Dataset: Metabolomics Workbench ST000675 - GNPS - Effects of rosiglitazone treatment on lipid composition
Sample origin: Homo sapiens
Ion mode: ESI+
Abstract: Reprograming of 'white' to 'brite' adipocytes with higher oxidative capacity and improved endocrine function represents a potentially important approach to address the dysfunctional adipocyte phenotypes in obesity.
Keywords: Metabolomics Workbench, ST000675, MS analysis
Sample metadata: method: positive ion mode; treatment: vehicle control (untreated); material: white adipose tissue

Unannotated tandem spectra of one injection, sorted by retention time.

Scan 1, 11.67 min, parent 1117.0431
549.4861; 10 | 551.5059; 12 | 561.5168; 4 | 565.5519; 5 | 577.5171; 52 | 587.5338; 6 | 589.5510; 5 | 591.5698; 9 | 817.8055; 6 | 817.8253; 5 | 842.8203; 5 | 843.7550; 4 | 843.8317; 21 | 845.8549; 6 | 859.7692; 9 | 1099.0443; 4 | 1100.0685; 84 | 1117.0399; 100

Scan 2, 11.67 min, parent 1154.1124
262.2536; 6 | 572.5726; 5 | 598.5894; 10 | 600.6038; 9 | 782.7278; 11 | 852.8022; 7 | 854.8263; 100 | 856.8455; 47 | 870.8442; 5 | 871.8552; 5 | 880.8451; 74 | 882.8560; 29 | 1137.0780; 85

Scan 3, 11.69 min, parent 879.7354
577.5165; 51 | 578.5203; 90 | 579.5282; 76 | 580.5325; 90 | 604.5385; 15 | 605.5446; 63 | 606.5491; 100 | 862.7899; 5 | 879.7375; 88

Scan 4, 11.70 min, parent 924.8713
121.0996; 4 | 135.1148; 4 | 203.1834; 4 | 247.2417; 5 | 313.2546; 7 | 315.2693; 5 | 337.2754; 5 | 339.2898; 18 | 369.3499; 16 | 575.4993; 23 | 577.5186; 43 | 599.4727; 6 | 599.4984; 15 | 601.5151; 43 | 602.5164; 8 | 603.5289; 77 | 625.5146; 99 | 625.5859; 29 | 626.5284; 6 | 627.5328; 76 | 629.5433; 4 | 651.5352; 52 | 651.6017; 45 | 653.5499; 8 | 889.7589; 11 | 907.7695; 100

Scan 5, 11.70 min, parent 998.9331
116.1431; 4 | 577.5045; 5 | 601.5150; 11 | 603.5343; 6 | 671.6345; 10 | 673.6505; 6 | 699.6570; 100 | 701.6779; 63 | 725.6503; 5 | 981.9178; 24

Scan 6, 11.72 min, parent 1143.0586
575.5004; 6 | 577.5134; 27 | 603.5322; 31 | 841.8149; 6 | 842.8256; 10 | 843.8305; 34 | 868.8442; 9 | 869.8453; 37 | 871.8658; 8 | 885.7873; 5 | 1126.0889; 100 | 1143.0587; 66

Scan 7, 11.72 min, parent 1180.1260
598.5912; 5 | 600.6074; 10 | 808.7504; 12 | 878.8303; 12 | 880.8431; 100 | 882.8580; 71 | 896.8704; 4 | 906.8581; 7 | 908.8744; 4 | 1163.0995; 61 | 1180.1223; 19

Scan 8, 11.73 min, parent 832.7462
247.2366; 1 | 264.2664; 3 | 313.2707; 2 | 533.4539; 9 | 535.4723; 17 | 537.4883; 3 | 547.4501; 7 | 547.4786; 7 | 549.4859; 8 | 559.4737; 9 | 561.4844; 15 | 561.5266; 4 | 573.4800; 9 | 575.5018; 18 | 587.4911; 3 | 587.5096; 8 | 589.4783; 1 | 601.5190; 1 | 615.5045; 3 | 797.7010; 4 | 815.7010; 3 | 832.7449; 100

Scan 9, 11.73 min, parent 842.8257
236.2384; 3 | 264.2695; 14 | 364.3583; 1 | 545.4559; 4 | 547.4684; 2 | 558.5573; 1 | 571.4611; 1 | 573.4894; 1 | 586.5894; 13 | 597.4871; 3 | 599.4951; 1 | 599.5249; 1 | 604.5812; 1 | 614.6157; 2 | 825.6620; 1 | 825.6981; 2 | 842.8290; 100

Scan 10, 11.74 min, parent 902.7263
601.5172; 16 | 602.5222; 7 | 603.5330; 100 | 605.5466; 15 | 885.7859; 7

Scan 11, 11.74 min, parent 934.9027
102.1288; 6 | 549.5112; 5 | 563.5365; 20 | 577.5236; 33 | 591.5633; 11 | 603.5328; 10 | 604.5333; 14 | 605.5496; 44 | 606.5558; 5 | 607.5542; 11 | 633.5731; 28 | 633.5984; 8 | 634.5825; 21 | 635.5912; 40 | 635.6283; 100 | 647.5857; 4 | 647.6294; 14 | 661.6418; 66 | 663.6570; 9 | 675.6621; 14 | 689.6751; 6 | 899.7718; 6 | 917.8494; 8 | 917.8889; 11

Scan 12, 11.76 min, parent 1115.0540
88.1112; 3 | 88.1212; 1 | 89.1153; 1 | 116.1448; 19 | 565.5521; 2 | 575.5022; 3 | 591.5474; 3 | 617.5844; 1 | 718.6761; 2 | 787.7519; 2 | 813.7150; 4 | 831.8321; 8 | 832.8413; 2 | 857.8615; 4 | 858.8258; 4 | 858.8665; 17 | 860.8578; 3 | 885.8898; 2 | 1115.0640; 100

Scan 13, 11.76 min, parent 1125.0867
264.2683; 6 | 586.5912; 8 | 606.6122; 4 | 612.6072; 6 | 614.6204; 4 | 756.7202; 5 | 784.7493; 9 | 840.8124; 16 | 842.8332; 66 | 844.8445; 9 | 868.8472; 80 | 870.8587; 23 | 896.8772; 9 | 1125.0850; 100

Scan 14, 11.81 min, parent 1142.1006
264.2683; 4 | 586.5912; 6 | 756.7206; 8 | 784.7505; 9 | 840.8140; 18 | 842.8290; 60 | 844.8446; 7 | 868.8448; 78 | 870.8612; 17 | 896.8758; 9 | 1125.0848; 100 | 1142.1041; 21

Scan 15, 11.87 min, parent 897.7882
264.2697; 14 | 265.2712; 6 | 337.2693; 4 | 575.5007; 11 | 576.5042; 16 | 597.4830; 20 | 598.4875; 39 | 599.5012; 50 | 600.5080; 100 | 601.5161; 18 | 602.5182; 32 | 614.6202; 9 | 615.6277; 14 | 624.5054; 9 | 862.7294; 6 | 880.7479; 79

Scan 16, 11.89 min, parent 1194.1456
612.6083; 8 | 614.6239; 7 | 808.7523; 16 | 892.8441; 20 | 894.8621; 100 | 896.8787; 49 | 1177.1178; 53

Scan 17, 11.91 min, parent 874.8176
575.5015; 100 | 576.5065; 5 | 577.5169; 79 | 601.5175; 91 | 603.5329; 23 | 857.7571; 18

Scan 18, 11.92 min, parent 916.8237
59.0644; 2 | 88.1134; 4 | 575.4959; 2 | 577.5197; 2 | 601.5178; 4 | 603.5322; 10 | 617.5458; 18 | 619.5674; 5 | 629.5480; 1 | 881.7595; 1 | 899.7675; 1 | 899.8035; 3 | 916.8223; 100

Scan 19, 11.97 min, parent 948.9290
88.1138; 7 | 563.5367; 11 | 577.5182; 15 | 591.5689; 13 | 647.6273; 8 | 649.6422; 100 | 661.6058; 5 | 675.6577; 78 | 677.6741; 10 | 703.6904; 4 | 931.9029; 15

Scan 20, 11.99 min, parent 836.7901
535.4711; 6 | 537.4866; 78 | 539.4908; 4 | 549.4837; 19 | 551.5010; 15 | 563.4996; 100 | 565.5208; 5 | 577.5163; 64 | 591.5303; 18

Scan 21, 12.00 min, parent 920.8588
59.0630; 1 | 88.1123; 15 | 313.2544; 1 | 337.2657; 1 | 573.4846; 1 | 575.5020; 5 | 591.5385; 2 | 599.4794; 1 | 599.5068; 3 | 601.5173; 1 | 604.5117; 1 | 605.5455; 2 | 619.5125; 3 | 619.5632; 2 | 620.5469; 1 | 621.5558; 1 | 621.5790; 2 | 623.4954; 3 | 625.5173; 1 | 633.5771; 1 | 647.5009; 1 | 647.5583; 2 | 647.6318; 1 | 885.8100; 1 | 903.7260; 1 | 920.8534; 100

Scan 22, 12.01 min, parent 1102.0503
100.1138; 4 | 576.4913; 4 | 589.6044; 18 | 607.6376; 11 | 733.7108; 16 | 761.7361; 6 | 761.7542; 12 | 779.7585; 5 | 844.8213; 19 | 844.8494; 22 | 845.8417; 100 | 862.8529; 5 | 863.8524; 16 | 873.8855; 16 | 877.7840; 5

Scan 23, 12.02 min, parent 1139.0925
264.2710; 6 | 600.6145; 13 | 770.7495; 6 | 784.7321; 23 | 784.7578; 8 | 798.7510; 8 | 854.8287; 8 | 856.8119; 16 | 856.8523; 56 | 882.8572; 90 | 884.8840; 6 | 1139.0961; 100

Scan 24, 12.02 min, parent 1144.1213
842.8311; 10 | 844.8405; 21 | 870.8584; 44 | 1127.1010; 100 | 1144.1118; 9

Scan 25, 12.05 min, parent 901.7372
600.5072; 5 | 601.5172; 55 | 602.5206; 100 | 603.5316; 30 | 604.5349; 54 | 884.7743; 20

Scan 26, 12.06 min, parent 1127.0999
264.2682; 2 | 588.6074; 2 | 606.6177; 2 | 614.6162; 3 | 758.7267; 4 | 786.7715; 6 | 842.8304; 13 | 844.8466; 24 | 862.8578; 4 | 870.8598; 54 | 872.8787; 3 | 888.8713; 4 | 898.8882; 5 | 1127.0948; 100

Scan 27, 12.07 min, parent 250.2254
84.0853; 6 | 124.0868; 32 | 149.0686; 3 | 150.0992; 3 | 164.1183; 2 | 166.1330; 40 | 166.1532; 2 | 180.1093; 4 | 204.1457; 5 | 208.1789; 56 | 215.1339; 4 | 232.0966; 3 | 250.2291; 100

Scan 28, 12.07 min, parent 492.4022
102.1293; 100 | 383.0434; 7 | 411.0958; 5 | 419.2399; 5 | 457.1639; 9 | 475.2884; 11

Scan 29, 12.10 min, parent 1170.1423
264.2680; 5 | 614.6248; 8 | 784.7516; 12 | 868.8469; 40 | 870.8629; 79 | 872.8812; 5 | 896.8785; 53 | 898.8953; 5 | 1153.1188; 100 | 1170.1409; 16

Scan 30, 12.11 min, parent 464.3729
74.0944; 5 | 74.1008; 29 | 223.0626; 45 | 429.0845; 100 | 431.0807; 25 | 447.1083; 38 | 447.1217; 26 | 464.3768; 65

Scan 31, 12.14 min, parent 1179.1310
264.2672; 5 | 614.6205; 10 | 810.7703; 13 | 894.8600; 41 | 896.8779; 100 | 898.8906; 18 | 1179.1276; 99

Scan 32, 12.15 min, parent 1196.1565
264.2695; 4 | 614.6254; 9 | 810.7629; 13 | 894.8605; 49 | 896.8756; 100 | 898.8901; 18 | 1179.1283; 86 | 1196.1566; 16

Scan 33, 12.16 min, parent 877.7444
576.5071; 8 | 577.5192; 57 | 578.5227; 100 | 579.5306; 5 | 580.5356; 5 | 603.5347; 33 | 604.5380; 68 | 860.7747; 6

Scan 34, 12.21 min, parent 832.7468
121.1016; 1 | 261.2237; 1 | 337.2743; 1 | 519.4426; 1 | 533.4520; 10 | 535.4659; 17 | 535.5172; 2 | 537.5009; 5 | 545.4551; 1 | 547.4447; 2 | 547.4719; 10 | 549.4837; 3 | 552.5159; 1 | 559.4597; 3 | 561.4895; 14 | 573.4873; 13 | 575.5038; 20 | 577.5209; 2 | 587.5103; 9 | 589.5182; 3 | 601.5132; 6 | 797.6950; 1 | 815.6799; 1 | 815.7217; 4 | 832.7368; 100

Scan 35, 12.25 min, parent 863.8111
563.5024; 57 | 564.5037; 100 | 565.5193; 9 | 566.5209; 27 | 575.5016; 16 | 576.5024; 29 | 577.5122; 16 | 578.5207; 29 | 589.5226; 31 | 590.5193; 67 | 591.5397; 6 | 592.5352; 10 | 603.5312; 16 | 604.5363; 41

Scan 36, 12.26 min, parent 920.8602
88.1133; 15 | 573.4820; 1 | 575.5031; 5 | 577.5216; 1 | 591.5359; 1 | 599.5001; 4 | 601.5131; 1 | 603.5239; 1 | 603.5544; 1 | 604.5330; 1 | 605.5499; 2 | 618.5520; 1 | 619.5512; 2 | 620.5223; 1 | 620.5685; 1 | 621.5760; 4 | 623.5010; 4 | 625.5186; 1 | 633.5751; 1 | 647.5045; 1 | 647.5856; 1 | 903.7468; 2 | 920.8543; 100

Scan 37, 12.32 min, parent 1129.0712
88.1129; 4 | 634.6451; 5 | 844.8378; 19 | 872.8795; 100 | 890.8848; 15

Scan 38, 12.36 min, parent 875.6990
575.5028; 58 | 576.5062; 100 | 577.5180; 42 | 578.5214; 71 | 601.5181; 44 | 602.5218; 87 | 603.5322; 9 | 604.5367; 18 | 858.7607; 18 | 875.7005; 4

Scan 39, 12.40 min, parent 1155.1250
614.6191; 1 | 616.6370; 2 | 634.6453; 3 | 786.7657; 5 | 814.7990; 1 | 870.8602; 16 | 872.8755; 26 | 890.8884; 3 | 898.8916; 28 | 916.9037; 2 | 1155.1278; 100

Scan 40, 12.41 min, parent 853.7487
551.5023; 30 | 552.5048; 58 | 579.5328; 52 | 580.5370; 100 | 608.5668; 5
